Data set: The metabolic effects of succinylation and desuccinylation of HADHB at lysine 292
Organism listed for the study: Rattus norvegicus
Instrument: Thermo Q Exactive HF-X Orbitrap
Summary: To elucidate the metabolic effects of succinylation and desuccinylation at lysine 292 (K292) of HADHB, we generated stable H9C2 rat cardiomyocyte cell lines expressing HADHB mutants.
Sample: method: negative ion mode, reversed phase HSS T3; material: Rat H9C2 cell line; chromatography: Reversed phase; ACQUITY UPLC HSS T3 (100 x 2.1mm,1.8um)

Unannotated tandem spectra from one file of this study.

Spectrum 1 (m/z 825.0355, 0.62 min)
strong (>30%): 59.0127 87.0073 141.0154 169.0099
medium (5-30%): 116.9715 301.0163 305.0254
weak (<5%): 69.9882 88.0394 178.8017 223.0188

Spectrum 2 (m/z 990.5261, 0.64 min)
strong (>30%): 141.0155
medium (5-30%): 89.0231 116.9717 171.0260 223.0185 305.0245
weak (<5%): 118.9689 201.0248 280.9784

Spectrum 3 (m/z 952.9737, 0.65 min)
strong (>30%): 116.9718 141.0156
medium (5-30%): 127.0005 131.0819 142.0186 198.9763 213.0842 223.0178 280.9790 305.0254
weak (<5%): 214.0895 301.0051 362.9807 387.0231 786.5430

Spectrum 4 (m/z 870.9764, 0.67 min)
strong (>30%): 78.9584 141.0154
medium (5-30%): 89.0230 96.9681 111.0188 116.9715 120.9692 131.0819 145.0965 200.9464 213.0842 227.0999 241.0110 260.8882 273.0356 282.0395 282.9503 301.0107

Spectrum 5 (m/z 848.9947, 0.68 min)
strong (>30%): 59.0127 78.9577 96.9680
medium (5-30%): 96.9589 110.9837 111.0185 141.0155 145.0961 241.0114 273.0391 282.0374 301.0219
weak (<5%): 89.0230 113.0234 120.9692 131.0818 322.8468

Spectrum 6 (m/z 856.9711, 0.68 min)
strong (>30%): 78.9577 96.9681
medium (5-30%): 96.9589 141.0155 241.0109 273.0359 364.8736 446.8775
weak (<5%): 111.0186 282.0382

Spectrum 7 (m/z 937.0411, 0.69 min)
strong (>30%): 78.9577 96.9681
medium (5-30%): 96.9589 241.0112
weak (<5%): 141.0155 273.0396 282.0369

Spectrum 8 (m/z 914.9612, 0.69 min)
strong (>30%): 78.9577 96.9681
medium (5-30%): 96.9589 282.0379
weak (<5%): 141.0155 198.9164 241.0115 273.0347

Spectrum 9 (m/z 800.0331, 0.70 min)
strong (>30%): 78.9577 92.9269 94.9241 96.9681
medium (5-30%): 96.9210 154.9264
weak (<5%): 198.9160

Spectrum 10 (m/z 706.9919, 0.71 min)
strong (>30%): 92.9269 94.9242
medium (5-30%): 78.9577 96.9210

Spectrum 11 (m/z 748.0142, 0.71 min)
strong (>30%): 92.9269 94.9242
medium (5-30%): 78.9578 96.9211

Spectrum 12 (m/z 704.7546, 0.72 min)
strong (>30%): 92.9269 94.9242
medium (5-30%): 96.9210 150.8853 152.8827 210.8407 268.7983 270.7963 374.7644
weak (<5%): 154.8807 208.8436 212.8396 266.8036 316.8042 372.7638 376.7592 432.7184 434.7158

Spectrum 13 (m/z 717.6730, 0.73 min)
strong (>30%): 92.9270 94.9243
medium (5-30%): 96.9212 150.8860 152.8833 210.8422 266.8017 268.8011 270.7991
weak (<5%): 208.8455 374.7630 432.7269

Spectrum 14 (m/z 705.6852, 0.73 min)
strong (>30%): 92.9269 94.9241
medium (5-30%): 96.9210 150.8855 152.8829 208.8445 210.8416 266.8048 268.7996 270.7982
weak (<5%): 154.8788 212.8378 237.0919

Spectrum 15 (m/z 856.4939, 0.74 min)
strong (>30%): 92.9269 94.9241
medium (5-30%): 96.9210 150.8860 152.8832 210.8418 266.8013 268.8008 270.7987
weak (<5%): 208.8448 212.8376 272.7953

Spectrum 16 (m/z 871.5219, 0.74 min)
strong (>30%): 92.9269 94.9241
medium (5-30%): 96.9210 150.8854 152.8829 266.8046 268.7991 270.7972
weak (<5%): 208.8440 210.8413

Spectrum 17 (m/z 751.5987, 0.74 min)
strong (>30%): 92.9269 94.9241
medium (5-30%): 96.9210 150.8857 152.8830 210.8418 266.8051 268.7997 270.7980
weak (<5%): 208.8447 212.8381

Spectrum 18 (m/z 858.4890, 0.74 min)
strong (>30%): 92.9268 94.9241
medium (5-30%): 96.9209 150.8859 152.8831 210.8420 266.8011 268.8005 270.7987
weak (<5%): 154.8792 208.8451 212.8378 272.7951

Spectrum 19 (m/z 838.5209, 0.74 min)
strong (>30%): 92.9269 94.9242
medium (5-30%): 96.9210 150.8854 152.8828 208.8441 210.8409 212.8399 266.8038 268.7989 270.7968 272.7932
weak (<5%): 154.8786 326.7616 374.7667

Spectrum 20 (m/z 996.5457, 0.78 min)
strong (>30%): 92.9269 94.9241
medium (5-30%): 96.9209 150.8850 152.8824 210.8404 237.0901 266.8025 268.8020 270.7953
weak (<5%): 208.8430

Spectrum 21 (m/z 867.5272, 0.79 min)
strong (>30%): 92.9269 94.9242
medium (5-30%): 96.9210 150.8857 152.8829 268.8000 270.7983
weak (<5%): 208.8449 210.8423 266.8052

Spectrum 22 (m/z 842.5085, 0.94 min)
strong (>30%): 92.9269 94.9241
medium (5-30%): 96.9210 150.8857 152.8829 208.8442 210.8419 266.8048 268.7998 270.7982
weak (<5%): 212.8372 237.0920

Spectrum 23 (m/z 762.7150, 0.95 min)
strong (>30%): 92.9270 94.9243
medium (5-30%): 96.9211 150.8860 152.8833 208.8451 210.8422 237.0889 266.8015 268.8011 270.7994
weak (<5%): 124.0063 432.7249

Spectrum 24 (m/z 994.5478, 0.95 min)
strong (>30%): 92.9269 94.9242
medium (5-30%): 96.9211 150.8854 152.8828 210.8415 237.0913 266.8038 268.7997 270.7971
weak (<5%): 124.0061 208.8438

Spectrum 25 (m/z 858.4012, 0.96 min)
strong (>30%): 92.9269 94.9242
medium (5-30%): 96.9210 150.8857 152.8832 210.8416 237.0911 268.7993
weak (<5%): 124.0060 208.8441 266.8035 270.7985

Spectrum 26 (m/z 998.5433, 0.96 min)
strong (>30%): 92.9269 94.9242
medium (5-30%): 96.9210 124.0062 150.8858 152.8826 237.0911 268.7987 270.7970
weak (<5%): 78.9577 208.8432 210.8416 266.8040

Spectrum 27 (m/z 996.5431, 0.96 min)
strong (>30%): 92.9269 94.9242
medium (5-30%): 96.9210 124.0062 150.8857 152.8829 237.0913 266.8045 268.7993 270.7975
weak (<5%): 78.9575 208.8442 210.8413

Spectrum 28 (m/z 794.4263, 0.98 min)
strong (>30%): 78.9578 92.9270 94.9243 237.0917
medium (5-30%): 79.9560 96.9209 96.9681 124.0061 301.0051 384.8175
weak (<5%): 146.0449 152.8829 154.9264 181.9667 236.8644 238.0941 268.7992 295.0459

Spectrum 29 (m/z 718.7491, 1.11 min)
strong (>30%): 78.9578
medium (5-30%): 92.9271 94.9243 96.9682 424.7923 446.7750 548.7228 566.7343
weak (<5%): 237.0916 464.7810

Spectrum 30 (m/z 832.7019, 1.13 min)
strong (>30%): 78.9577 96.9681
medium (5-30%): 92.9268 94.9239 237.0916 301.0163 424.7925
weak (<5%): 124.0061 128.0346 134.0457 158.9229 198.9161 346.0537

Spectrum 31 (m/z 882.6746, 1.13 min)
strong (>30%): 78.9577 96.9682
medium (5-30%): 92.9267 94.9242 128.0346 134.0457 143.0452 158.9251 198.9161 211.0025 300.8650 301.0331 306.0746 328.0592 346.0537
weak (<5%): 124.0061 322.8468 424.7925

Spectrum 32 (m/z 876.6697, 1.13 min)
strong (>30%): 78.9577 96.9681
medium (5-30%): 92.9269 94.9242 96.9589 128.0346 134.0457 143.0452 158.9251 237.0916 301.0051 306.0746 328.0592 346.0537
weak (<5%): 176.9350 179.0432 198.9161 211.0025

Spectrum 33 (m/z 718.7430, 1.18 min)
strong (>30%): 78.9578
medium (5-30%): 92.9270 94.9234 96.9589 96.9681 128.0349 134.0460 312.9485 322.8490 328.0529 346.0562 424.7925 464.7785
weak (<5%): 180.0660 301.0219 446.7769 448.0061 548.7230

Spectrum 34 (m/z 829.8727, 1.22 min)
strong (>30%): 78.9576 92.9268 94.9240
medium (5-30%): 96.9589 96.9678 124.0061 128.0346 134.0457 237.0916 301.0275 424.7925
weak (<5%): 96.9210 130.0854 236.0642 282.8532 328.0592 344.8268 393.2939

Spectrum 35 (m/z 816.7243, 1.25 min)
strong (>30%): 78.9576 92.9268 94.9241 96.9681
medium (5-30%): 89.0239 96.9210 96.9589 124.0061 128.0346 130.0871 134.0457 135.0308 150.0415 168.0450 237.0916 282.0837 301.0331 424.7925

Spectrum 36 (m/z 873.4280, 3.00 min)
strong (>30%): 72.0773 78.9577 96.9681 109.0402 301.0051 301.0443 529.9684 580.7336

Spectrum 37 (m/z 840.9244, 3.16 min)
strong (>30%): 128.0346
medium (5-30%): 68.0012 78.9577 94.9242 96.0076 96.9681 102.0546 146.0449 153.0636 169.9102 182.8739 293.8311 300.0264 300.9995 301.0331 414.4672 582.3747 627.3717

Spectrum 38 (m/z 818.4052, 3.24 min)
strong (>30%): 78.9577 96.0076 96.8585 96.9691 128.0346 145.1603 169.0952 216.1045 231.7933 254.1587 300.2050 300.9939 301.0275 377.7051 382.6548 734.7593

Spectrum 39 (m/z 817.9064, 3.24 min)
strong (>30%): 78.9577 96.0076 96.9691 113.8600 128.0346 169.0976 177.8558 297.8458 300.9322 301.0331
medium (5-30%): 302.2705 338.9166

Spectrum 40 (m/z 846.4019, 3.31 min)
strong (>30%): 78.9577 96.0086 96.9691 98.0233 113.0337 113.0711 127.0496 128.0346 145.0965 166.0609 184.0718 230.9018 301.0331 338.1745 345.1226 567.6915

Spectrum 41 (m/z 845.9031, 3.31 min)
strong (>30%): 78.9577 96.9691 127.0512 128.0346 145.0965 166.0609 184.0718 301.0051
medium (5-30%): 59.0127 69.0080 96.0076 126.1642 195.0754 338.1745 419.0799 633.5062

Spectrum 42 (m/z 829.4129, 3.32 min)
strong (>30%): 78.9578 96.9681 301.0051
medium (5-30%): 92.9269 96.9589 101.8866 128.0331 134.0457 301.0387 366.7890 401.9496 583.0694

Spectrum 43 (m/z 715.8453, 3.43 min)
strong (>30%): 128.0342
medium (5-30%): 78.9585 82.0287 96.9691 113.0711 127.0496 141.0155 141.0659 179.8820 184.1094 301.0107
weak (<5%): 54.0305 248.0676 680.5477

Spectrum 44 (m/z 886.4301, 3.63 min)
strong (>30%): 78.9585 96.9681 113.0337 128.0331 226.2535 301.0107 462.1037
medium (5-30%): 92.9269

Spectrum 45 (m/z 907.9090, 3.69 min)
strong (>30%): 78.9577 96.9589 96.9681 127.0496 128.0346 130.0616 146.0449 281.9159 301.0219 444.8468
medium (5-30%): 92.9269 112.0507 145.0608 251.8260 703.2870

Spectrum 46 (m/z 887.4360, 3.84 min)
strong (>30%): 78.9577 96.0076 96.9681 106.0403 127.0512 301.0051 453.2744 567.2561 579.3090 676.3551

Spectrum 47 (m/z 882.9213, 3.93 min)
strong (>30%): 74.0235 78.9577 96.0076 121.9955 128.0331 199.1000 273.1374 301.0219

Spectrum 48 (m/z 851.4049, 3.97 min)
strong (>30%): 78.9577 96.0076 96.9691 113.0711 127.0512 128.0346 130.0855 255.1184 301.0275 338.1678 353.0481

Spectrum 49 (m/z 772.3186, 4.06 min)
strong (>30%): 78.9577 128.0346 301.0163
medium (5-30%): 58.9131 65.9244 96.9681 124.8285 153.0657 353.0481 375.0244 573.3087 658.3133

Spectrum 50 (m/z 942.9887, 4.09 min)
strong (>30%): 78.9585 87.0074 114.0546 301.0163
medium (5-30%): 96.0076 127.0496 128.0346 136.9012 142.0495 174.9955 217.0969 235.0009 256.9833 257.9457 298.3265

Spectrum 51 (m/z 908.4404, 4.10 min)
strong (>30%): 78.9577 96.0076 109.8428 113.0711 128.0331 301.0051 752.4997

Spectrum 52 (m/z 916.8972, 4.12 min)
strong (>30%): 78.9577 96.0076 114.0193 128.0346 155.0465 174.9955 235.0009 301.0219 428.7580
medium (5-30%): 96.9691 108.0399 357.0411 544.6476

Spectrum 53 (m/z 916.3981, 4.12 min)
strong (>30%): 78.9577 96.0076 96.9681 155.0465 174.9955 300.9995 301.0275
medium (5-30%): 156.9689

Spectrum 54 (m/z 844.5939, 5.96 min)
strong (>30%): 411.3058
medium (5-30%): 433.2828
weak (<5%): 347.2870 414.2680

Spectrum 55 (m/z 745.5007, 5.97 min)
strong (>30%): 78.9578 152.9948 255.2317 279.2320
medium (5-30%): 96.9681 175.1846 253.2174 256.2332 264.2867 265.2904 280.2364 281.2477 283.2622 301.0219 315.1532 333.1702 411.3059 653.2115

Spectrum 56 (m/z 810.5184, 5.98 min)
strong (>30%): 78.9577 152.9945 283.2622
medium (5-30%): 96.9681 128.0331 145.0646 241.0116 255.2322 281.2464 301.0163 411.3059 572.8669

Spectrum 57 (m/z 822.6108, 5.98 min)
strong (>30%): 411.3057
weak (<5%): 410.2960

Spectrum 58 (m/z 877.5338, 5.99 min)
strong (>30%): 78.9576 140.0104 196.0378 464.3183 465.2223
medium (5-30%): 96.9679 152.9943 225.1866 227.2028 267.2676 268.2748 283.2622 403.2591 411.3055 412.3085 465.3193 466.2258 483.2320

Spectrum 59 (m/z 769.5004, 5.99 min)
strong (>30%): 78.9577 279.2316
medium (5-30%): 96.9681 109.0646 152.9942 241.0116 255.2322 279.1968 280.2369 283.2622 301.0219 303.2318 411.3049
weak (<5%): 143.0452 143.0709 201.1086 281.2464 394.6621

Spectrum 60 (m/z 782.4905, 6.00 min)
strong (>30%): 78.9577 152.9945 255.2317
medium (5-30%): 96.9680 121.0278 128.0346 140.0106 256.2376 283.2622 300.9939 301.0387 303.2318 347.1829 348.1781 371.2023 391.2256 411.3059 560.2866

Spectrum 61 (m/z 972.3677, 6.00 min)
strong (>30%): 78.9579 283.2624 411.3068
medium (5-30%): 96.9683 152.9951 158.9229 284.2700 301.0051 339.0773 346.0537 408.0125 412.3111 448.3015 508.3358
weak (<5%): 74.0235 281.2464 324.7986 558.9081

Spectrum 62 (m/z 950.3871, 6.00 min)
strong (>30%): 78.9578
medium (5-30%): 96.9682 134.0457 152.9947 158.9249 241.0116 272.9581 283.2625 297.2452 339.0780 346.0537 408.0125 411.3071 412.3115
weak (<5%): 208.0366 301.0275 413.3102

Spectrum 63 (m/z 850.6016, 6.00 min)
strong (>30%): 78.9578 152.9945 438.2935
medium (5-30%): 96.9691 140.0107 168.0403 196.0354 255.2322 283.2622 301.0331 377.2406 411.3059 412.3107 413.3102 414.3133 415.3200 436.2801 437.2797

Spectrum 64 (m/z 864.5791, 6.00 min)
strong (>30%): 78.9577 411.3054 412.3110 413.3118
medium (5-30%): 79.9560 96.9681 114.0965 116.9270 140.0106 152.9946 196.0384 213.1844 241.0116 255.2314 301.0387 414.3133 450.2951 452.3124

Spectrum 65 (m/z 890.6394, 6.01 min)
strong (>30%): 78.9578 281.2470 411.3068
medium (5-30%): 96.9589 96.9681 116.9270 140.0106 152.9946 224.0665 239.2380 283.2622 301.0219 412.3132 464.3094
weak (<5%): 196.0384 241.0116 470.8091 785.0296

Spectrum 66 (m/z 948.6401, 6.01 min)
strong (>30%): 78.9578 411.3066 412.3112
medium (5-30%): 96.9681 116.9270 152.9947 158.9251 241.0116 272.9581 283.2622 295.2636 297.2404 297.2782 301.0275 324.7986 339.0774 522.3118 535.8719

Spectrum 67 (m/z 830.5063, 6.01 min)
strong (>30%): 78.9577 152.9947
medium (5-30%): 59.0127 96.9681 128.0346 241.0076 253.2174 255.2322 279.2319 301.0331 303.2318 411.3059 412.3107 413.3102 414.3133 415.3200 416.3213 547.2495

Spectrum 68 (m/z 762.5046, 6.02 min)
strong (>30%): 78.9576 152.9947
medium (5-30%): 59.0127 87.0074 96.9681 115.0960 116.9270 128.0346 140.0106 143.0452 168.0426 223.0259 255.2322 281.2514 283.2622 301.0051 301.0387 411.3059

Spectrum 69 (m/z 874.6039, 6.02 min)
strong (>30%): 78.9579 116.9272 196.0357 411.3071 462.2965
medium (5-30%): 96.9681 109.0646 128.0331 140.0112 152.9943 241.0116 265.2533 281.2464 283.2622 300.9939 301.0387 412.3107 458.2673

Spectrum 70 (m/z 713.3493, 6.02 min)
strong (>30%): 78.9577 87.0438 131.0338 152.9946 241.0114
medium (5-30%): 96.9589 96.9681 110.0606 116.9270 128.0346 143.0452 255.2322 283.2622 301.0107 321.1164 411.3059

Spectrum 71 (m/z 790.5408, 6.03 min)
strong (>30%): 78.9576 152.9946
medium (5-30%): 59.0127 90.1068 96.9681 116.9270 125.0984 128.0346 168.0426 241.0116 253.2174 255.2322 281.2514 283.2622 284.2629 301.0219 411.3059 710.5305

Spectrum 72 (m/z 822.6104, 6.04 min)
strong (>30%): 411.3057
weak (<5%): 410.2961

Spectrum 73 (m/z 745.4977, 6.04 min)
strong (>30%): 78.9577 152.9942 255.2323 279.2312 281.2460
medium (5-30%): 96.9681 144.1109 168.0426 253.2174 256.2332 264.2913 280.2364 282.2516 283.2674 301.0163 411.3057 412.3107 578.3970

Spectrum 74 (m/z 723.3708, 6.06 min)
strong (>30%): 78.9576 141.0550 152.9944 283.2621
medium (5-30%): 59.0127 96.9681 116.9270 128.0346 168.0426 171.1004 241.0099 255.2322 297.0363 301.0107 311.1673 411.3059 412.3107 684.2795
